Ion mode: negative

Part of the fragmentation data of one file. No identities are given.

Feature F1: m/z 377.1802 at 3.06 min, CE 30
moz:72.4653 ab:42.9, moz:96.8620 ab:100.0

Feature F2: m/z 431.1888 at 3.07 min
moz:431.1879 ab:100.0

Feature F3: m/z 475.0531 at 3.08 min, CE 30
moz:96.8618 ab:100.0, moz:299.0168 ab:84.9

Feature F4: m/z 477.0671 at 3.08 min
moz:299.0163 ab:0.8, moz:475.0541 ab:3.2, moz:477.0677 ab:100.0

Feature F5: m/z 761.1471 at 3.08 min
moz:477.0677 ab:100.0, moz:478.0679 ab:22.4

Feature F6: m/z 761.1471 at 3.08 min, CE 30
moz:72.3294 ab:71.3, moz:96.8565 ab:68.8, moz:96.8635 ab:100.0

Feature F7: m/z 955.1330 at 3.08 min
moz:955.1345 ab:100.0

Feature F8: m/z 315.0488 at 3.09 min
moz:315.0491 ab:100.0

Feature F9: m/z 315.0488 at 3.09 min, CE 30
moz:96.8617 ab:100.0, moz:271.0583 ab:98.1

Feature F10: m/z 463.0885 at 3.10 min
moz:463.0885 ab:100.0

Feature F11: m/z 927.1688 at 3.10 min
moz:927.1682 ab:100.0

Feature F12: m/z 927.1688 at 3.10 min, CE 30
moz:463.0827 ab:100.0
